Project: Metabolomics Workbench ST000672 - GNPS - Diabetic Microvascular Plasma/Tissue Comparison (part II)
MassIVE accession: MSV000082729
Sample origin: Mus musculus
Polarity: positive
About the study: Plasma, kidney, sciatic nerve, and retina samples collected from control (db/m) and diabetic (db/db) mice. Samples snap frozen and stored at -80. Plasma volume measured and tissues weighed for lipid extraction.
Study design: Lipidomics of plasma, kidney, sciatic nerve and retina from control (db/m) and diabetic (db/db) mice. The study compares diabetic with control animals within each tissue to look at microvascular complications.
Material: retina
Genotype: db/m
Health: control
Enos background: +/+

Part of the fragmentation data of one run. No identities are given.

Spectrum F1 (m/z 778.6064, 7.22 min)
354.279 22
385.273 56
386.277 104
387.283 107
389.304 38
392.292 52
393.296 53
394.297 29
415.320 23
637.552 999

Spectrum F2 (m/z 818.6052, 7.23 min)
184.073 239
633.582 47
677.550 35
758.495 24
760.583 999
818.606 987

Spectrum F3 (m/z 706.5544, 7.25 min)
184.072 160
563.537 53
564.526 22
564.548 51
565.545 454
706.546 999

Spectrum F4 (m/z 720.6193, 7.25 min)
184.073 124
579.533 999

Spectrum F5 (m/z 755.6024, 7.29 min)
203.177 33
204.182 26
270.230 24
295.314 24
296.324 28
361.273 192
362.277 496
363.279 508
364.284 206
392.291 150
393.296 336
394.297 365
395.301 156
468.336 25
485.284 31
486.287 51
487.293 37
612.541 102
613.552 124
614.555 999
737.558 56

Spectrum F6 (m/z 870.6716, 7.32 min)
184.073 82
685.617 22
812.611 999
870.659 219

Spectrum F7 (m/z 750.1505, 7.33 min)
184.073 761
185.078 169
186.076 109
364.257 55
365.267 55
385.261 22
387.276 56
390.275 53
392.291 23
579.537 359
580.527 138
606.542 151
606.574 122
607.560 132
608.558 999
609.510 104
609.561 330
707.511 152
720.524 26
720.552 149
720.584 62
720.612 46

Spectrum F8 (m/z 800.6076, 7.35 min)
162.957 5
184.073 105
657.574 38
658.578 23
659.579 100
741.483 64
757.516 29
798.052 6
800.603 999

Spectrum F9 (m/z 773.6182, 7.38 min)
184.073 250
579.537 51
601.515 93
605.549 37
630.554 35
631.560 57
632.566 563
725.515 140
762.596 999
763.602 96

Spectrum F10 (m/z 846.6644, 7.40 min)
184.073 107
661.611 136
763.604 36
788.615 999
846.659 253

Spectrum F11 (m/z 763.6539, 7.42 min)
86.098 32
125.000 85
184.073 999
185.076 414
525.372 30
761.167 131

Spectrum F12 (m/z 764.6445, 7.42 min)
125.000 45
184.074 999
185.077 439
186.078 191
623.505 30
762.167 81

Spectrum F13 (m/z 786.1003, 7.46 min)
125.001 25
184.073 999
580.531 42
602.511 42
605.553 47
726.515 95
761.599 23
762.603 101
763.601 29
764.609 44
782.572 20
784.087 27
784.578 101

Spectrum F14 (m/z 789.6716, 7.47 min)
86.098 44
125.001 112
184.074 999
184.857 43
184.963 58
185.076 397
524.372 35
525.374 51
606.554 30
787.102 227

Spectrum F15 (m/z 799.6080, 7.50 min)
184.072 172
504.347 45
605.548 42
627.534 90
656.559 24
658.570 92
751.529 143
788.614 999
789.617 61
799.596 440

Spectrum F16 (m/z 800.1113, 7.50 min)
184.073 212
504.338 54
605.552 48
627.535 95
628.541 66
751.528 132
752.528 100
782.639 36
788.614 999
789.618 781
790.629 29

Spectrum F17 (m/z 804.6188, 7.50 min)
294.315 38
307.300 38
392.292 504
413.305 999
466.329 21
536.314 83
663.571 353
786.576 46

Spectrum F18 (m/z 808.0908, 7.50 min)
184.074 198
185.076 40
414.313 14
504.349 94
504.380 11
505.355 39
506.358 82
507.366 27
605.551 38
606.552 21
628.600 17
665.956 47
666.590 22
762.598 20
767.487 34
788.614 72
788.650 15
789.587 15
789.643 16
790.668 13
805.519 13
808.089 999

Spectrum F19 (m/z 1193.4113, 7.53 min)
184.072 52
751.523 57
762.594 23
788.617 769
789.621 36
810.595 999
811.607 30
813.606 20
1193.409 741

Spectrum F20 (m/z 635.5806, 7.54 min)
133.101 23
171.117 23
189.164 20
203.180 100
204.183 49
239.237 23
269.226 113
270.230 128
287.237 189
288.240 186
313.275 999
314.278 932
361.274 164
362.278 239
600.508 602
618.517 643

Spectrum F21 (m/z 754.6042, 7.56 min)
271.241 21
294.315 49
307.299 40
363.289 999
391.320 57
392.291 555
466.326 21
486.295 70
613.555 437
736.559 45

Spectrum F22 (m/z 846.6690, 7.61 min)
184.074 110
661.613 41
788.616 999
846.668 205

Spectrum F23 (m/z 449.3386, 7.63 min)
59.063 673
350.343 20
449.337 999

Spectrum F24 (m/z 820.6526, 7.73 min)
184.074 132
679.567 32
762.600 999
820.646 304

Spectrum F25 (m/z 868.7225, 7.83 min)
59.063 17
184.074 8
264.268 22
612.603 18
630.617 82
648.624 8
683.594 8
781.596 34
783.568 9
786.599 6
792.671 186
810.596 96
810.674 48
868.731 999

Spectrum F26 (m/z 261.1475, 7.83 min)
98.976 999
99.980 366
102.129 68
139.999 260
141.006 120
141.047 100
159.001 149
159.031 203
159.040 43
160.037 336
200.080 48
219.047 75
220.064 75
220.140 50
226.198 102

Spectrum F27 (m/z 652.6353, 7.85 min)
59.063 115
261.110 8
264.268 9
297.282 8
576.562 18
592.504 6
593.513 6
634.607 21
635.370 7
650.569 26
652.636 999

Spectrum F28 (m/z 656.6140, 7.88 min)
59.062 33
88.082 62
88.113 529
252.981 79
281.018 217
297.011 92
309.044 592
325.038 101
327.050 48
337.075 159
339.095 39
411.349 65
549.267 37
549.297 75
579.318 45
579.346 141
591.373 999
603.398 39
621.421 303
638.459 108
639.438 215
656.618 835

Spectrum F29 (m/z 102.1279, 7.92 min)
58.069 36
60.048 672
60.085 306
74.098 22
102.130 999

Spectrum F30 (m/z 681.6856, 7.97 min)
88.113 280
264.269 31
439.198 23
495.272 50
496.272 81
551.335 22
552.326 149
576.570 181
594.578 82
607.378 27
608.391 231
663.459 23
664.456 999
664.558 25
681.683 849

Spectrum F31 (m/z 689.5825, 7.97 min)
159.105 22
228.182 29
295.230 32
312.237 46
313.274 32
314.269 37
340.298 29
341.304 113
342.307 223
343.311 228
344.316 58
386.275 32
387.276 36
415.333 27
416.324 56
504.315 24
652.553 18
654.546 160
654.576 38
671.560 37
672.561 271
689.581 999

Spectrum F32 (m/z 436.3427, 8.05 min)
71.092 16
88.113 52
113.134 47
149.022 578
167.031 97
261.138 30
261.154 36
279.150 39
279.159 120
293.178 24
353.222 35
391.283 738
406.328 28
419.304 57
419.326 57
436.338 999

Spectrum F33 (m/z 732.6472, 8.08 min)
88.076 71
88.114 639
184.073 999
185.078 35
313.272 150
341.305 94
392.296 98
420.320 102
547.336 74
591.567 223
730.317 36

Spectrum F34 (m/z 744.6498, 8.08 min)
83.087 13
100.113 199
184.073 63
343.196 25
344.199 19
430.341 20
603.531 9
629.543 13
643.578 5
684.493 43
742.281 7
744.650 999

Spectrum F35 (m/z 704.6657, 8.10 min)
59.063 139
60.067 5
184.070 15
262.254 11
313.273 21
392.302 9
563.539 12
628.595 32
702.434 14
704.666 999

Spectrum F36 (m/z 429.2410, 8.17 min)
88.113 55
165.087 56
177.135 13
257.184 62
272.159 48
383.331 320
429.242 999

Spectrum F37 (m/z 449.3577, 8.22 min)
59.063 999
350.339 27

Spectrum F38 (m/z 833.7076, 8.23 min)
125.000 5
184.073 238
386.287 6
774.508 5
831.054 6
833.708 999

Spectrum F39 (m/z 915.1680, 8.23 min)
184.078 326
551.313 32
751.519 223
788.600 210
788.625 506
789.627 999
790.612 229
810.578 386
810.602 999
810.656 155
811.571 193
811.600 629
811.637 116
812.588 39
812.628 155
855.597 119
857.632 159
915.168 442

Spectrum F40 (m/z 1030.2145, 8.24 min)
184.073 125
690.489 22
857.643 129
858.645 70
858.677 24
981.638 142
982.647 121
1018.723 999
1019.725 944
1020.729 74
1030.208 378

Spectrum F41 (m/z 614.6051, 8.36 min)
313.274 511
327.290 29
341.306 508
579.535 999
597.547 64

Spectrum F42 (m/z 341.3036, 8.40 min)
59.065 19
71.089 15
88.113 57
91.057 16
95.087 14
102.129 34
151.054 18
152.063 36
165.070 44
167.083 16
209.078 16
228.090 39
229.036 24
247.052 22
251.047 18
254.152 36
267.272 21
280.941 14
281.059 20
281.149 30
323.221 33
341.304 999

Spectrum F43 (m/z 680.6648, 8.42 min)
59.064 129
264.271 11
439.201 7
495.265 30
551.328 39
586.597 6
604.605 38
607.390 59
622.611 10
662.641 8
663.452 201
678.489 6
680.666 999

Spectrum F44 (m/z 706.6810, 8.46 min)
59.063 118
184.073 21
264.269 10
629.525 9
630.615 40
648.620 7
704.403 7
706.682 999

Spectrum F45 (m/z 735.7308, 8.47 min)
88.113 331
184.074 999
185.076 168
264.271 43
630.620 226
648.635 58
733.209 44
735.731 815

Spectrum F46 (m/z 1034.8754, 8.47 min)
184.074 21
310.300 20
413.259 104
610.517 24
637.547 46
638.534 27
644.595 999
976.736 24
1017.819 79

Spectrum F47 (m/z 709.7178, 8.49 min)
59.062 88
88.112 200
264.262 26
319.221 36
551.512 31
586.603 6
604.581 7
604.593 33
604.608 54
604.628 20
608.383 26
611.554 7
615.615 13
622.602 40
632.619 7
650.655 7
664.456 163
692.577 28
709.716 999

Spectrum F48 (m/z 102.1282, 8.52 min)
57.073 13
58.068 50
60.048 557
60.084 400
74.098 23
84.084 14
102.129 999

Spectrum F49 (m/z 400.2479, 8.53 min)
57.077 20
74.100 35
88.114 999
147.086 22
165.092 147
271.157 467
300.172 140
322.214 32
383.281 302
400.250 635

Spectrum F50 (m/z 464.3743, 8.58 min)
74.098 600
88.115 71
102.128 23
149.024 23
167.031 15
171.138 39
341.012 33
343.012 59
381.170 13
381.194 14
391.281 25
401.202 13
429.087 22
429.366 15
431.085 56
447.120 46
447.270 19
464.374 999

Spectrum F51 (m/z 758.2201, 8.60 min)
147.065 15
184.073 42
207.031 15
221.083 36
267.004 10
281.051 165
295.103 15
326.964 14
341.020 78
355.069 52
367.319 8
392.285 6
415.036 49
429.089 88
474.996 6
503.107 121
574.491 5
575.492 6
698.477 12
699.492 10
741.196 9
758.220 999

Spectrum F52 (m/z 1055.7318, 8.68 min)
184.073 48
859.659 57
885.664 70
983.629 33
983.669 33
997.744 103
1009.659 55
1040.690 30
1040.727 24
1041.707 67
1042.719 669
1046.752 999
1047.753 951

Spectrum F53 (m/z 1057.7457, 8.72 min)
184.073 48
885.674 80
1009.662 121
1046.756 999
1047.760 80
1057.743 239

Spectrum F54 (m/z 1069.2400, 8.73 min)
863.689 69
885.670 999
886.671 339
1009.664 791
1010.662 403
1065.320 30
1069.238 350

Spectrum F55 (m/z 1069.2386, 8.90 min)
863.690 55
885.673 999
886.676 277
1009.666 848
1010.672 360
1065.313 29
1069.239 233

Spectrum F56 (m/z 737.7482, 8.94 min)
88.113 251
179.001 86
184.071 248
185.077 116
186.076 105
347.267 58
431.275 48
432.283 89
449.296 33
450.289 47
579.534 281
580.541 38
632.631 186
677.519 46
684.561 145
700.339 47
702.573 589
718.521 93
719.571 51
720.520 218
720.583 189
737.744 999

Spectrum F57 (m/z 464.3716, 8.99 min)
74.098 947
88.113 108
116.150 49
149.067 44
171.141 36
207.035 26
254.995 29
341.012 50
343.016 67
413.821 74
423.327 37
431.091 113
447.114 96
447.355 134
464.370 999

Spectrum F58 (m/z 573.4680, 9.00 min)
59.063 134
59.070 48
182.178 12
183.131 9
367.195 229
368.201 92
369.193 7
384.325 18
414.272 18
415.278 18
500.459 71
535.377 63
536.362 10
536.385 76
538.334 21
543.352 170
543.862 49
550.335 54
551.328 21
556.416 21
571.652 5
573.470 999

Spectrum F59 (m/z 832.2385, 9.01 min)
147.065 9
184.073 21
207.034 8
221.085 35
267.000 15
281.052 70
295.104 11
341.016 20
355.070 204
400.987 8
415.036 28
429.089 33
489.064 7
503.105 37
577.127 16
649.513 12
773.516 19
815.216 16
829.584 10
832.239 999

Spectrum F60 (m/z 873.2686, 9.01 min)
59.062 36
184.075 47
504.345 9
688.625 69
786.563 11
786.605 74
813.493 11
814.480 27
815.632 11
870.482 12
873.271 999

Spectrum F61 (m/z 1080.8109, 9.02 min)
184.073 40
995.734 42
1022.757 999
1080.812 372

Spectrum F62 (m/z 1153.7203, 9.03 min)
885.677 38
1009.677 50
1022.745 27
1068.738 399
1071.755 23
1153.718 999

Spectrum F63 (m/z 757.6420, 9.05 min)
59.063 53
100.112 107
146.981 81
551.501 35
552.506 155
573.489 67
574.487 302
649.523 30
697.494 40
697.590 34
698.480 491
757.642 999
